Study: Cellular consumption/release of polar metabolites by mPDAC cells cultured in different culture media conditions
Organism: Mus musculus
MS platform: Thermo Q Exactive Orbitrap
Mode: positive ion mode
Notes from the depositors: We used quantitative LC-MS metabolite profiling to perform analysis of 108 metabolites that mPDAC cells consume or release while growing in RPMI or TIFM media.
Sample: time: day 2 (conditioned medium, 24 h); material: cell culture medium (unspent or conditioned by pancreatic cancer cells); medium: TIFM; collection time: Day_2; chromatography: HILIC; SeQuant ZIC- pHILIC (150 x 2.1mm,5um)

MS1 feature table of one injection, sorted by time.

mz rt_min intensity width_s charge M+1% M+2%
173.137 5.54 1.4e5 30 - - -
168.124 5.54 1.2e5 24 - - -
553.824 5.54 9.5e4 10 - - -
204.107 5.54 8.7e4 16 - - -
208.139 5.54 7.9e4 19 - - -
263.136 5.54 7.8e4 17 - - -
211.170 5.54 6.1e4 8 - - -
245.078 5.56 2.4e5 14 - - -
352.322 5.56 1.0e5 14 - - -
142.087 5.56 8.5e4 16 - - -
210.113 5.56 6.2e4 12 - - -
184.118 5.58 1.4e5 17 - - -
195.088 5.58 1.4e5 32 - - -
176.092 5.58 9.8e4 22 - - -
315.167 5.58 8.2e4 8 - - -
556.364 5.58 8.0e4 8 - - -
406.224 5.58 6.9e4 13 - - -
138.092 5.58 5.0e4 10 - - -
309.145 5.58 4.6e4 11 - - -
165.076 5.60 8.1e5 18 - - -
145.118 5.60 2.5e5 14 - - -
342.203 5.60 1.5e5 20 - - -
262.145 5.60 1.2e5 29 - - -
220.134 5.60 1.0e5 8 - - -
310.239 5.60 7.7e4 23 - - -
114.092 5.60 7.0e4 8 - - -
147.066 5.60 6.9e4 13 - - -
215.049 5.62 1.4e5 17 - - -
512.418 5.62 6.7e4 10 - - -
201.160 5.62 6.7e4 8 - - -
189.074 5.64 3.8e5 14 - - -
187.058 5.64 1.9e5 17 - - -
128.071 5.64 7.3e4 14 - - -
139.018 5.64 6.8e4 14 - - -
147.081 5.64 6.5e4 16 - - -
352.199 5.64 6.4e4 7 - - -
284.127 5.64 5.6e4 8 - - -
344.229 5.64 4.9e4 6 - - -
419.317 5.64 4.9e4 11 - - -
246.207 5.64 4.2e4 8 - - -
